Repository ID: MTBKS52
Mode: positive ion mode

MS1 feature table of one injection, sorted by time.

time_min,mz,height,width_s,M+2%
16.91,649.638,3.6e1,6,-
16.91,539.542,2.7e1,8,-
16.91,415.285,2.5e1,9,-
16.91,521.475,2.4e1,5,-
16.91,547.490,2.2e1,4,-
16.91,611.634,2.2e1,9,-
16.91,728.707,2.1e1,5,-
16.91,228.204,1.2e1,3,-
16.91,585.614,1.0e1,4,-
16.92,536.515,5.0e1,21,-
16.92,550.526,4.5e1,7,-
16.92,633.612,3.9e1,8,-
16.92,643.579,3.6e1,6,-
16.92,526.529,3.5e1,8,-
16.92,414.272,3.3e1,4,-
16.92,146.987,3.2e1,5,-
16.92,520.480,3.2e1,8,-
16.92,704.693,2.6e1,8,-
16.92,683.627,2.3e1,10,-
16.92,673.636,2.1e1,5,-
16.92,505.452,1.5e1,8,-
16.92,541.452,1.4e1,4,-
16.92,464.409,1.0e1,6,-
16.93,548.505,3.8e1,6,-
16.93,217.110,3.0e1,6,-
16.93,687.649,2.9e1,7,-
16.93,508.485,2.8e1,9,-
16.93,546.496,2.7e1,3,-
16.93,535.497,2.2e1,7,-
16.93,402.283,1.4e1,6,-
16.94,650.658,5.4e1,7,-
16.94,660.643,4.8e1,3,-
16.94,623.614,4.4e1,9,-
16.94,567.567,4.3e1,9,-
16.94,692.690,3.2e1,7,-
16.94,615.560,3.1e1,6,-
16.94,751.522,2.6e1,4,-
16.94,545.476,2.0e1,7,-
16.95,690.677,3.6e1,5,-
16.95,560.512,3.5e1,10,-
16.95,637.633,3.2e1,10,-
16.95,647.626,3.0e1,4,-
16.96,769.486,5.0e1,3,-
16.96,644.601,4.3e1,7,-
16.96,666.686,3.8e1,7,-
16.96,574.521,3.4e1,6,-
16.96,656.610,3.3e1,3,-
16.96,601.536,3.0e1,4,-
16.96,445.317,2.6e1,6,-
16.96,484.493,2.3e1,4,-
16.96,748.718,2.0e1,6,-
16.96,717.697,1.4e1,4,-
16.96,396.339,1.2e1,3,-
16.96,664.657,5.3e1,4,-
16.96,662.650,5.0e1,4,-
16.96,589.536,3.4e1,10,-
16.96,487.364,2.6e1,7,-
16.96,553.551,2.6e1,4,-
16.96,709.686,2.0e1,4,-
16.97,635.633,4.0e1,6,-
16.98,973.532,3.9e1,4,-
16.98,399.315,2.5e1,7,-
16.98,966.617,2.2e1,3,-
16.98,1022.663,1.6e1,4,-
16.99,616.579,4.7e1,11,-
16.99,570.468,2.2e1,4,-
17.00,360.325,3.8e1,4,-
17.00,561.511,2.6e1,6,-
17.00,1127.499,2.4e1,10,-
17.00,1016.642,1.4e1,4,-
17.00,705.698,1.3e1,4,-
17.01,1274.932,4.4e1,4,-
17.01,685.437,4.3e1,4,-
17.01,284.188,3.0e1,3,-
17.01,254.251,1.9e1,3,-
17.01,936.556,1.6e1,4,-
17.01,1001.522,1.4e1,3,-
17.01,646.628,4.5e1,3,-
17.01,697.647,4.1e1,3,-
17.01,641.573,2.8e1,8,-
17.01,586.530,2.8e1,4,-
17.01,694.712,2.7e1,8,-
17.01,175.152,2.4e1,4,-
17.01,1038.688,1.3e1,5,-
17.02,982.643,4.2e1,7,-
17.02,575.532,2.8e1,5,-
17.02,193.160,2.6e1,3,-
17.02,1892.194,2.5e1,4,-
17.02,393.311,2.0e1,5,-
17.02,703.550,1.7e1,4,-
17.02,506.472,1.4e1,6,-
17.02,758.741,1.2e1,3,-
17.03,1897.188,4.8e1,6,-
17.03,889.528,4.4e1,2,-
17.03,628.572,3.6e1,3,-
17.03,670.616,2.8e1,4,-
17.03,775.541,2.5e1,7,-
17.03,371.272,2.3e1,3,-
17.03,719.713,1.6e1,6,-
17.04,664.678,5.0e1,5,-
17.04,950.523,3.4e1,11,-
17.04,335.272,2.3e1,5,-
17.04,112.089,2.2e1,20,-
17.04,544.466,2.0e1,4,-
17.05,610.630,4.5e1,3,-
17.05,1024.659,4.1e1,6,-
17.05,534.490,3.3e1,3,-
17.05,704.707,2.9e1,3,-
17.05,897.460,2.1e1,6,-
17.05,1044.548,2.1e1,5,-
17.05,498.497,2.0e1,13,-
17.05,541.554,1.7e1,8,-
17.05,943.591,1.2e1,4,-
17.06,538.529,4.8e1,4,-
17.06,887.461,4.5e1,9,-
17.06,910.503,4.4e1,8,-
17.06,619.597,4.1e1,3,-
17.06,1066.575,4.1e1,12,-
17.06,629.579,3.6e1,9,-
17.06,714.663,2.6e1,2,-
17.06,508.490,2.4e1,11,-
17.06,787.379,2.4e1,5,-
17.06,717.572,1.8e1,6,-
17.06,527.532,1.7e1,4,-
17.06,124.091,1.6e1,6,-
17.07,666.667,5.1e1,6,-
17.07,848.504,4.7e1,10,-
17.07,553.540,4.1e1,7,-
17.07,567.419,3.6e1,3,-
17.07,827.409,2.9e1,5,-
17.07,584.616,2.7e1,3,-
17.07,655.575,2.7e1,8,-
17.07,597.618,2.5e1,7,-
17.07,525.516,2.2e1,3,-
17.07,1002.524,2.2e1,3,-
17.07,701.681,2.0e1,4,-
17.07,533.370,1.9e1,7,-
17.07,261.135,1.9e1,10,-
17.07,870.457,1.7e1,8,-
17.07,1008.557,1.6e1,3,-
17.07,619.583,5.3e1,5,-
17.07,642.590,4.3e1,5,-
17.07,907.476,3.2e1,5,-
17.07,429.315,3.0e1,6,-
17.07,897.483,2.7e1,6,-
17.07,964.583,2.6e1,5,-
17.07,598.617,2.6e1,5,-
17.07,983.643,2.1e1,6,-
17.07,868.444,1.9e1,5,-
17.07,379.321,1.4e1,3,-
17.08,1028.560,4.3e1,10,-
17.08,869.433,3.7e1,14,-
17.08,686.645,3.5e1,6,-
17.08,545.478,2.6e1,4,-
17.08,533.487,2.3e1,2,-
17.08,497.478,1.5e1,4,-
17.09,688.667,5.5e1,8,-
17.09,674.656,5.4e1,19,-
17.09,658.615,5.1e1,9,-
17.09,621.609,4.9e1,10,-
17.09,537.514,4.7e1,4,-
17.09,560.515,3.7e1,6,-
17.09,547.494,2.5e1,4,-
17.09,577.391,2.2e1,4,-
17.09,402.290,1.6e1,4,-
17.09,500.508,1.5e1,3,-
17.10,602.564,5.3e1,9,-
17.10,357.266,4.8e1,22,-
17.10,593.583,4.6e1,9,-
17.10,710.675,3.4e1,6,-
17.10,611.636,3.3e1,6,-
17.10,625.643,3.0e1,9,-
17.10,639.669,2.5e1,4,-
17.10,313.238,2.4e1,7,-
17.10,518.475,1.9e1,5,-
17.11,649.644,4.7e1,3,-
17.11,869.448,3.2e1,4,-
17.11,217.107,2.7e1,7,-
17.12,548.515,4.9e1,10,-
17.12,704.687,4.6e1,24,-
17.12,690.680,4.6e1,6,-
17.12,659.620,4.6e1,9,-
17.12,637.652,4.1e1,6,-
17.12,557.473,3.3e1,4,-
17.12,599.517,3.0e1,7,-
17.12,129.988,1.0e1,3,-
17.12,526.537,4.1e1,8,-
17.12,520.482,3.7e1,5,-
17.12,512.519,3.2e1,8,-
17.12,558.495,2.5e1,8,-
17.12,542.568,2.4e1,6,-
17.13,661.635,4.1e1,8,-
17.13,571.486,4.0e1,9,-
17.13,146.985,3.7e1,6,-
17.13,583.594,3.5e1,5,-
17.13,715.676,2.4e1,6,-
17.13,394.344,2.0e1,5,-
17.14,674.640,5.1e1,4,-
17.14,589.545,4.5e1,9,-
17.14,508.481,4.3e1,4,-
17.14,535.498,4.1e1,27,-
17.14,867.443,3.9e1,7,-
17.14,537.511,3.4e1,4,-
17.14,371.285,2.5e1,4,-
17.14,414.268,1.7e1,5,-
17.15,722.523,3.4e1,9,-
17.15,573.512,2.4e1,4,-
17.15,496.483,2.3e1,5,-
17.15,103.960,2.3e1,12,-
17.16,536.520,5.4e1,15,-
17.16,671.623,3.3e1,5,-
17.16,556.469,2.8e1,6,-
17.16,519.470,1.9e1,5,-
17.16,484.382,1.7e1,3,-
17.17,688.655,5.5e1,3,-
17.17,736.544,5.2e1,5,-
17.17,401.292,4.3e1,20,-
17.17,657.599,4.3e1,6,-
17.17,510.504,3.9e1,5,-
17.17,575.525,3.6e1,6,-
17.17,726.678,2.7e1,5,-
17.17,774.545,2.5e1,3,-
17.17,380.340,1.9e1,4,-
17.17,575.398,1.9e1,6,-
17.17,484.496,1.5e1,4,-
17.18,701.420,5.2e1,5,-
17.18,576.550,5.0e1,4,-
17.18,391.287,4.5e1,8,-
17.18,617.565,4.3e1,5,-
17.18,429.321,3.5e1,8,-
17.18,559.500,2.7e1,4,-
17.18,541.554,2.1e1,13,-
17.18,265.969,1.4e1,6,-
17.18,574.540,4.6e1,8,-
17.18,631.584,4.6e1,18,-
17.18,628.583,4.3e1,5,-
17.18,749.544,4.2e1,5,-
17.18,732.493,2.3e1,3,-
17.18,895.483,2.1e1,7,-
17.18,507.467,2.0e1,10,-
17.18,103.956,1.9e1,10,-
17.19,687.638,3.1e1,7,-
17.19,756.712,2.4e1,4,-
17.20,647.617,5.5e1,15,-
17.20,629.566,4.3e1,3,-
17.20,684.636,3.9e1,6,-
17.20,598.524,3.2e1,5,-
17.20,533.483,3.0e1,4,-
17.20,273.171,2.9e1,11,-
17.20,845.631,2.8e1,4,-
17.21,588.545,5.4e1,12,-
17.21,522.496,4.6e1,7,-
17.21,419.315,4.5e1,10,-
17.21,643.578,4.4e1,3,-
17.21,653.673,2.2e1,4,-
17.21,725.669,2.0e1,3,-
17.22,645.604,5.3e1,12,-
17.22,668.621,4.9e1,7,-
17.22,663.657,4.8e1,5,-
17.22,551.531,4.6e1,38,-
17.22,844.646,2.8e1,7,-
17.22,555.560,2.7e1,5,-
17.22,542.571,2.1e1,5,-
17.22,473.349,2.0e1,9,-
17.22,480.450,1.9e1,7,-
17.22,828.419,1.6e1,8,-
17.23,182.193,5.4e1,39,-
17.23,651.652,5.1e1,3,-
17.23,661.626,4.6e1,3,-
17.23,589.534,4.6e1,15,-
17.23,686.649,4.2e1,7,-
17.23,928.559,3.5e1,3,-
17.23,730.690,3.2e1,3,-
17.23,685.641,2.6e1,5,-
17.23,485.370,1.6e1,7,-
17.23,466.422,1.6e1,5,-
17.23,605.569,5.5e1,7,-
17.23,700.647,5.4e1,13,-
17.23,631.596,5.2e1,4,-
17.23,548.514,5.1e1,14,-
17.23,524.516,4.6e1,13,-
17.23,445.316,3.7e1,8,-
17.23,421.333,2.7e1,4,-
17.23,313.240,2.4e1,8,-
17.23,509.488,2.1e1,5,-
17.23,752.738,1.8e1,4,-
17.24,591.561,5.3e1,4,-
17.24,487.367,4.1e1,10,-
17.24,682.642,3.6e1,4,-
17.24,103.960,2.4e1,5,-
17.24,226.953,2.3e1,6,-
17.24,684.218,1.9e1,6,-
17.24,887.472,1.7e1,5,-
17.25,443.334,4.6e1,21,-
17.25,534.504,4.4e1,3,-
17.25,698.645,3.7e1,4,-
17.25,611.634,3.2e1,7,-
17.25,530.459,2.0e1,5,-
17.25,158.969,1.2e1,4,-
17.26,588.543,5.5e1,9,-
17.26,577.549,4.8e1,5,-
17.26,549.513,3.9e1,5,-
17.26,399.310,3.7e1,9,-
17.26,569.584,3.5e1,17,-
17.26,547.501,3.0e1,4,-
17.26,452.396,1.8e1,9,-
17.26,698.236,1.8e1,4,-
17.27,565.545,5.1e1,29,-
17.27,730.704,3.9e1,5,-
17.27,546.498,3.8e1,18,-
17.27,597.614,3.6e1,3,-
17.27,327.245,1.4e1,5,-
17.27,136.023,1.4e1,5,-
17.28,553.551,4.2e1,6,-
17.28,663.664,3.9e1,4,-
17.28,601.537,3.9e1,4,-
17.28,643.590,3.8e1,5,-
17.28,441.311,3.6e1,4,-
17.28,683.615,3.2e1,5,-
17.28,557.476,2.7e1,9,-
17.28,415.303,2.7e1,7,-
17.28,707.495,2.0e1,3,-
17.28,341.262,1.6e1,5,-
17.28,513.408,1.4e1,4,-
17.29,540.540,5.0e1,5,-
17.29,567.554,4.7e1,9,-
17.29,642.589,4.4e1,10,-
17.29,702.689,4.2e1,5,-
17.29,598.522,3.7e1,3,-
17.29,102.093,2.9e1,17,-
17.29,657.611,4.3e1,6,-
17.29,615.543,4.2e1,4,-
17.29,539.535,3.9e1,24,-
17.29,698.662,3.6e1,4,-
17.29,429.320,3.5e1,3,-
17.29,583.596,3.3e1,4,-
17.29,339.351,3.2e1,10,-
17.29,533.474,2.5e1,8,-
17.29,726.674,2.2e1,5,-
17.29,504.452,1.5e1,3,-
17.29,478.441,1.4e1,6,-
17.30,629.567,4.6e1,3,-
17.30,684.642,4.4e1,4,-
17.30,419.323,3.6e1,5,-
17.30,406.336,3.1e1,10,-
17.30,112.088,2.5e1,15,-
17.30,492.457,2.2e1,7,-
17.30,265.969,2.1e1,10,-
17.30,667.709,1.7e1,3,-
17.31,586.531,4.3e1,10,-
17.31,673.645,4.1e1,6,-
17.31,512.512,3.5e1,5,-
17.31,496.478,3.4e1,6,-
17.31,558.498,3.2e1,11,-
17.31,961.558,3.0e1,4,-
17.31,555.560,2.8e1,4,-
17.31,570.594,2.8e1,6,-
17.31,653.677,2.2e1,7,-
17.31,438.382,2.2e1,6,-
17.31,505.445,2.2e1,8,-
17.31,530.473,2.2e1,5,-
17.31,358.261,1.4e1,5,-
17.32,635.615,5.3e1,9,-
17.32,102.127,3.3e1,7,-
17.32,528.418,1.9e1,3,-
17.32,542.562,1.8e1,5,-
17.32,515.433,1.5e1,8,-
17.33,567.571,3.6e1,6,-
17.33,521.483,2.9e1,13,-
17.33,129.990,2.4e1,16,-
17.33,489.424,1.3e1,4,-
17.34,574.529,5.4e1,38,-
17.34,573.505,4.4e1,15,-
17.34,549.510,4.0e1,3,-
17.34,745.714,3.0e1,4,-
17.34,484.482,1.7e1,4,-
17.34,136.026,1.5e1,4,-
17.34,147.937,1.4e1,9,-
17.34,537.513,3.9e1,10,-
17.34,691.503,3.6e1,4,-
17.34,724.690,3.3e1,5,-
17.34,712.649,3.2e1,5,-
17.34,719.537,3.0e1,3,-
17.34,520.483,2.9e1,7,-
17.34,527.425,2.0e1,16,-
17.34,497.477,2.0e1,4,-
17.35,615.552,4.6e1,3,-
17.35,643.582,4.3e1,7,-
17.35,685.631,2.9e1,6,-
17.35,811.507,2.3e1,3,-
17.35,506.473,2.1e1,5,-
17.35,408.359,1.8e1,6,-
17.36,682.651,5.3e1,8,-
17.36,656.606,4.6e1,7,-
17.36,680.704,4.2e1,5,-
17.36,506.457,2.4e1,6,-
17.36,961.576,2.4e1,7,-
17.36,526.430,2.4e1,5,-
17.37,619.593,5.3e1,15,-
17.37,595.586,5.2e1,8,-
